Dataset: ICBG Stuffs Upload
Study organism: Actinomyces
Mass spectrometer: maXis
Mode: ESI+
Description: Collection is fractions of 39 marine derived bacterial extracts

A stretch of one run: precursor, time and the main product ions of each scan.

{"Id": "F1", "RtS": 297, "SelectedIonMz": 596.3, "mz": [195.1, 433.3, 431.2, 237.1, 405.3, 348.2, 183.1, 244.2, 126.0, 494.7], "intensity": [1000, 984, 905, 630, 551, 504, 472, 465, 457, 457]}

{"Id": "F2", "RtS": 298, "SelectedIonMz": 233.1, "mz": [216.9, 91.1, 137.1, 168.9, 131.9, 132.0, 208.9, 181.4, 87.8, 216.9], "intensity": [1000, 583, 561, 549, 539, 527, 527, 517, 505, 483]}

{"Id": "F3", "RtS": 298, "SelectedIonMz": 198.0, "mz": [139.0, 177.0, 175.0, 157.0, 123.0, 159.0, 121.0, 158.0, 59.2, 120.0], "intensity": [1000, 1000, 946, 926, 846, 510, 429, 409, 376, 369]}

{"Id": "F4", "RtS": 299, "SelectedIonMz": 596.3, "mz": [237.1, 195.1, 431.2, 396.2, 183.1, 237.1, 150.1, 405.3, 432.2, 388.2], "intensity": [1000, 845, 845, 757, 740, 646, 635, 619, 619, 448]}

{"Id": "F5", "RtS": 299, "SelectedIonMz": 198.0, "mz": [175.0, 121.0, 141.0, 157.0, 139.0, 61.9, 64.9, 158.0, 140.0, 177.0], "intensity": [1000, 891, 836, 655, 491, 358, 333, 333, 321, 303]}

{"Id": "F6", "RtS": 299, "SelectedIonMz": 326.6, "mz": [126.8, 141.1, 289.4, 167.5, 69.5, 112.9, 130.1, 209.9, 201.0, 279.4], "intensity": [1000, 984, 953, 844, 828, 812, 797, 797, 750, 750]}

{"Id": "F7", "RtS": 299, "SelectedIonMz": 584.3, "mz": [183.1, 299.2, 244.1, 552.2, 432.2, 181.1, 286.7, 376.2, 261.6, 457.8], "intensity": [1000, 736, 725, 692, 681, 670, 648, 648, 637, 626]}

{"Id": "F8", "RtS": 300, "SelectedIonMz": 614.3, "mz": [195.1, 237.1, 431.2, 150.1, 211.2, 405.3, 183.1, 196.1, 141.1, 112.1], "intensity": [1000, 951, 838, 359, 310, 275, 248, 237, 228, 204]}

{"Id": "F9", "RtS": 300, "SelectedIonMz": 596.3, "mz": [195.1, 237.1, 431.2, 195.1, 141.1, 405.3, 112.1, 432.2, 257.6, 596.4], "intensity": [1000, 798, 618, 441, 280, 248, 236, 217, 214, 214]}

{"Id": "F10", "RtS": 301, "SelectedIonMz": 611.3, "mz": [431.2, 237.1, 195.1, 432.2, 405.3, 596.3, 183.1, 140.1, 141.1, 413.2], "intensity": [1000, 836, 405, 375, 299, 272, 155, 154, 146, 139]}

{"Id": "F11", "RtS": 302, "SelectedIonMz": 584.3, "mz": [299.2, 237.1, 273.2, 183.1, 241.1, 464.3, 53.0, 435.0, 437.8, 542.2], "intensity": [1000, 787, 367, 363, 344, 326, 259, 247, 236, 221]}

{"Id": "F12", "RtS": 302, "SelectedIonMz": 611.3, "mz": [431.2, 195.1, 237.1, 331.1, 150.1, 405.3, 183.1, 447.3, 432.2, 194.1], "intensity": [1000, 547, 532, 285, 268, 243, 231, 227, 212, 191]}

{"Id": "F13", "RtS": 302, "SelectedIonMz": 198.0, "mz": [175.0, 141.0, 157.0, 177.0, 139.0, 121.0, 123.0, 114.7, 139.4, 104.5], "intensity": [1000, 452, 396, 296, 262, 209, 178, 165, 165, 162]}

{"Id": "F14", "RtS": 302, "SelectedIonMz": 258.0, "mz": [216.9, 162.1, 218.9, 119.1, 183.0, 239.0, 158.9, 181.1, 121.0, 198.9], "intensity": [1000, 686, 629, 482, 420, 420, 378, 378, 364, 364]}

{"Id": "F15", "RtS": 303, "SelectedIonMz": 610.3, "mz": [431.2, 237.1, 447.3, 183.1, 195.1, 405.3, 150.1, 447.3, 166.1, 141.1], "intensity": [1000, 669, 510, 494, 430, 338, 334, 271, 252, 220]}

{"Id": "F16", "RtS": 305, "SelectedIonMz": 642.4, "mz": [445.2, 367.7, 412.6, 427.2, 445.1, 460.6, 511.3, 582.4, 187.1, 277.1], "intensity": [1000, 453, 453, 447, 440, 407, 407, 380, 360, 360]}

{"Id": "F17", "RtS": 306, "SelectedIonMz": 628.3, "mz": [431.2, 237.1, 195.1, 183.1, 445.3, 413.2, 112.1, 141.1, 150.1, 297.1], "intensity": [1000, 638, 610, 344, 340, 294, 274, 264, 226, 214]}

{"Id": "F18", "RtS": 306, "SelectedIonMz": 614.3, "mz": [431.2, 195.1, 237.1, 432.2, 597.3, 447.3, 124.1, 201.1, 405.3, 194.1], "intensity": [1000, 780, 638, 458, 302, 296, 290, 290, 287, 284]}

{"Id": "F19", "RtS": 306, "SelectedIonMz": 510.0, "mz": [507.3, 427.7, 507.8, 219.5, 254.1, 168.1, 369.7, 193.1, 178.1, 411.8], "intensity": [1000, 503, 427, 421, 400, 365, 365, 359, 352, 352]}

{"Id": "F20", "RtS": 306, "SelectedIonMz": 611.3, "mz": [431.2, 446.3, 237.1, 447.2, 211.2, 331.1, 115.1, 141.1, 414.2, 239.1], "intensity": [1000, 294, 282, 266, 232, 196, 179, 171, 163, 159]}

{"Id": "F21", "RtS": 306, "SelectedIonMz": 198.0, "mz": [175.0, 157.0, 177.0, 65.0, 139.0, 123.0, 55.9, 49.2, 153.0, 158.0], "intensity": [1000, 711, 636, 347, 341, 335, 318, 301, 301, 301]}

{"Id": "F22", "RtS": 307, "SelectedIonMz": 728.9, "mz": [187.1, 454.2, 155.1, 511.2, 528.5, 121.5, 263.0, 82.4, 183.2, 280.2], "intensity": [1000, 943, 629, 621, 500, 476, 476, 452, 452, 452]}

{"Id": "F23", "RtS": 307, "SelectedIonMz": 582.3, "mz": [237.1, 417.2, 194.1, 300.2, 201.1, 195.1, 391.2, 281.2, 299.2, 427.2], "intensity": [1000, 771, 431, 417, 399, 376, 362, 358, 349, 349]}

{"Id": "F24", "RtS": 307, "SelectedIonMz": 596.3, "mz": [431.2, 237.1, 195.1, 432.3, 432.2, 405.3, 183.1, 414.2, 297.1, 265.1], "intensity": [1000, 713, 697, 445, 388, 358, 303, 251, 235, 227]}

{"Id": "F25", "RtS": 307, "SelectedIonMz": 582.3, "mz": [281.2, 417.2, 237.1, 195.1, 299.2, 112.1, 446.2, 525.8, 282.2, 488.8], "intensity": [1000, 966, 743, 503, 451, 411, 371, 371, 360, 343]}

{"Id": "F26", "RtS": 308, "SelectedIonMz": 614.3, "mz": [431.2, 237.1, 183.1, 597.3, 432.2, 283.2, 195.1, 431.3, 596.3, 213.2], "intensity": [1000, 550, 543, 338, 296, 272, 261, 254, 219, 216]}

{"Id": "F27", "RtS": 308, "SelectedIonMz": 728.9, "mz": [187.1, 454.2, 348.2, 414.2, 357.2, 155.1, 569.0, 211.2, 512.3, 511.3], "intensity": [1000, 724, 447, 399, 377, 364, 320, 298, 294, 290]}

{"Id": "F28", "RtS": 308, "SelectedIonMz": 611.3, "mz": [431.2, 237.1, 150.1, 445.2, 195.1, 201.1, 432.2, 357.2, 348.2, 378.2], "intensity": [1000, 733, 571, 571, 502, 435, 325, 319, 314, 314]}

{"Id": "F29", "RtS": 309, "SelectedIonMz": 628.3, "mz": [431.2, 237.1, 195.1, 251.2, 254.2, 183.1, 413.2, 445.3, 209.1, 140.1], "intensity": [1000, 655, 454, 374, 308, 304, 299, 299, 297, 288]}

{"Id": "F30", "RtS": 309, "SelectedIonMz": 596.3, "mz": [431.2, 195.1, 237.1, 150.1, 432.2, 183.1, 405.3, 113.1, 388.2, 133.1], "intensity": [1000, 855, 815, 627, 534, 493, 366, 315, 279, 258]}

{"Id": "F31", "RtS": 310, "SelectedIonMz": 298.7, "mz": [120.1, 271.0, 255.9, 267.9, 245.9, 89.0, 195.1, 260.9, 298.9, 150.1], "intensity": [1000, 618, 549, 539, 510, 490, 471, 471, 471, 461]}

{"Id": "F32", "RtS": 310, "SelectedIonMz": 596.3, "mz": [195.1, 237.1, 183.1, 431.2, 141.1, 405.3, 120.1, 169.1, 150.1, 331.1], "intensity": [1000, 917, 519, 419, 361, 357, 354, 326, 299, 299]}

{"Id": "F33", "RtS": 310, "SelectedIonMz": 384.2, "mz": [120.1, 76.0, 226.5, 147.1, 256.1, 150.1, 279.7, 299.4, 181.1, 156.1], "intensity": [1000, 660, 649, 639, 629, 619, 619, 608, 598, 587]}

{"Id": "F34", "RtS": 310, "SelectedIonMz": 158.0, "mz": [116.0, 152.5, 117.0, 148.9, 118.9, 154.0, 143.0, 98.0, 107.0, 135.0], "intensity": [1000, 522, 514, 514, 487, 459, 441, 406, 396, 333]}

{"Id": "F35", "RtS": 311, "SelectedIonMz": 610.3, "mz": [445.2, 431.2, 141.1, 493.2, 429.3, 181.7, 125.8, 240.2, 368.9, 404.6], "intensity": [1000, 701, 667, 504, 496, 470, 461, 461, 461, 461]}

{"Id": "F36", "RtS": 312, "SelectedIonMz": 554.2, "mz": [554.2, 500.2, 518.2, 536.2, 537.2, 537.2, 501.2, 502.2, 554.4, 372.5], "intensity": [1000, 342, 291, 229, 167, 117, 110, 95, 86, 74]}

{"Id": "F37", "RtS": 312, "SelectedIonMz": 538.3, "mz": [148.0, 484.2, 502.3, 485.3, 413.3, 359.2, 378.2, 395.3, 520.3, 414.3], "intensity": [1000, 914, 622, 488, 439, 365, 363, 313, 232, 224]}

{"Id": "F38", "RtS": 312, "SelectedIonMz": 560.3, "mz": [560.3, 558.2, 557.2, 558.3, 554.2, 542.2, 555.2, 337.3, 522.3, 463.3], "intensity": [1000, 60, 48, 45, 44, 43, 40, 37, 37, 36]}

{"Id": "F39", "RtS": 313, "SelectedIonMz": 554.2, "mz": [554.2, 536.2, 500.2, 518.2, 537.2, 501.2, 519.2, 538.3, 520.2, 502.2], "intensity": [1000, 300, 233, 214, 146, 140, 130, 61, 54, 44]}

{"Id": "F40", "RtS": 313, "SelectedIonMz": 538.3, "mz": [148.0, 484.2, 502.3, 485.3, 413.3, 396.3, 395.3, 337.3, 520.3, 414.3], "intensity": [1000, 456, 311, 281, 277, 258, 189, 150, 141, 136]}

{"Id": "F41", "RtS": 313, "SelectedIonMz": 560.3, "mz": [560.3, 558.3, 554.2, 542.3, 504.2, 337.3, 558.3, 74.7, 500.2, 522.2], "intensity": [1000, 92, 83, 64, 56, 56, 56, 46, 43, 43]}

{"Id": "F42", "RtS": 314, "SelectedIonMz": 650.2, "mz": [554.2, 555.3, 536.2, 556.2, 554.3, 537.2, 538.3, 237.1, 414.2, 558.3], "intensity": [1000, 550, 271, 207, 179, 144, 128, 100, 85, 83]}

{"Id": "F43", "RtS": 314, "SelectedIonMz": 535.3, "mz": [148.0, 484.2, 413.3, 337.2, 395.3, 502.3, 359.2, 157.1, 520.3, 319.2], "intensity": [1000, 531, 499, 251, 235, 232, 214, 198, 182, 171]}

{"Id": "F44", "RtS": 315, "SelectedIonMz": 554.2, "mz": [554.2, 536.2, 500.2, 518.2, 519.2, 537.2, 501.2, 501.3, 502.2, 459.8], "intensity": [1000, 485, 319, 258, 199, 181, 123, 123, 120, 100]}

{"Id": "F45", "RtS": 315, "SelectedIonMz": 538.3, "mz": [484.2, 148.0, 413.3, 502.3, 395.3, 414.3, 536.2, 396.3, 275.1, 53.0], "intensity": [1000, 874, 446, 347, 316, 298, 274, 242, 228, 225]}

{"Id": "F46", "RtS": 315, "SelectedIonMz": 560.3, "mz": [560.3, 558.3, 514.8, 558.2, 257.6, 547.0, 237.1, 254.2, 432.2, 131.1], "intensity": [1000, 225, 190, 179, 170, 167, 153, 153, 153, 150]}

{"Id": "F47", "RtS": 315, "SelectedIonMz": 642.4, "mz": [251.2, 445.3, 446.3, 445.3, 295.1, 411.2, 143.9, 227.2, 331.1, 494.6], "intensity": [1000, 796, 653, 524, 449, 428, 422, 408, 408, 395]}

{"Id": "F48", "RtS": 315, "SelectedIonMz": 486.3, "mz": [486.3, 202.1, 304.9, 380.5, 168.1, 376.8, 428.2, 447.3, 253.6, 195.1], "intensity": [1000, 379, 333, 333, 328, 318, 318, 303, 293, 283]}

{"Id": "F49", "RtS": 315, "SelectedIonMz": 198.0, "mz": [139.0, 157.0, 134.9, 141.0, 159.0, 138.0, 108.0, 63.7, 177.0, 142.9], "intensity": [1000, 893, 557, 543, 483, 416, 403, 376, 362, 349]}

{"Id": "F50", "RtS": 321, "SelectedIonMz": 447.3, "mz": [447.3, 327.9, 72.6, 91.1, 429.8, 123.1, 164.1, 202.1, 277.2, 312.8], "intensity": [1000, 708, 585, 547, 538, 519, 481, 481, 481, 481]}

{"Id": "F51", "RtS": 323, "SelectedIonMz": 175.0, "mz": [157.0, 175.0, 89.0, 175.0, 107.0, 104.2, 68.3, 125.0, 101.0, 98.5], "intensity": [1000, 900, 733, 678, 656, 633, 622, 622, 578, 567]}

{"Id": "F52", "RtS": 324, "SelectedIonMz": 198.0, "mz": [157.0, 139.0, 159.0, 175.0, 71.7, 120.9, 60.3, 171.0, 194.9, 123.9], "intensity": [1000, 762, 493, 449, 251, 247, 242, 242, 242, 238]}

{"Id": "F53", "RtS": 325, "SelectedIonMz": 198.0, "mz": [139.0, 175.0, 157.0, 121.0, 159.0, 177.0, 74.2, 96.7, 108.5, 136.3], "intensity": [1000, 719, 547, 366, 348, 308, 276, 253, 240, 231]}

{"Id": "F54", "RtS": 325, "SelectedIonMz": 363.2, "mz": [253.6, 149.0, 302.9, 265.9, 270.6, 217.1, 288.6, 290.9, 274.2, 276.2], "intensity": [1000, 568, 568, 505, 495, 484, 484, 484, 474, 463]}

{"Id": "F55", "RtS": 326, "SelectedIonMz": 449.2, "mz": [211.1, 152.4, 183.1, 107.0, 352.6, 255.2, 447.3, 93.0, 137.5, 235.2], "intensity": [1000, 807, 785, 731, 667, 656, 656, 645, 624, 613]}

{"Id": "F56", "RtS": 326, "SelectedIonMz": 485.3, "mz": [413.3, 337.3, 412.3, 470.3, 209.1, 199.1, 227.2, 338.3, 227.1, 155.1], "intensity": [1000, 951, 820, 672, 599, 554, 522, 421, 384, 342]}

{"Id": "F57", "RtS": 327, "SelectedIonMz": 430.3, "mz": [159.1, 181.1, 412.3, 227.1, 199.1, 184.1, 337.3, 69.0, 88.0, 243.6], "intensity": [1000, 939, 899, 858, 606, 596, 586, 576, 576, 576]}

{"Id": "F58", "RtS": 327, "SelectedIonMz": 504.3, "mz": [504.3, 486.3, 487.2, 406.2, 468.2, 440.3, 458.2, 469.2, 443.3, 381.2], "intensity": [1000, 413, 274, 213, 167, 143, 143, 125, 122, 120]}

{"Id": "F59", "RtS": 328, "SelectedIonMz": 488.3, "mz": [488.3, 470.3, 413.3, 471.3, 414.3, 337.3, 486.2, 213.2, 169.1, 319.2], "intensity": [1000, 224, 159, 73, 66, 56, 51, 42, 39, 38]}

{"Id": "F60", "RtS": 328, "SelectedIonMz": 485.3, "mz": [413.3, 470.3, 412.3, 468.2, 411.2, 320.2, 199.1, 209.1, 213.2, 337.3], "intensity": [1000, 471, 366, 357, 338, 306, 261, 261, 239, 239]}
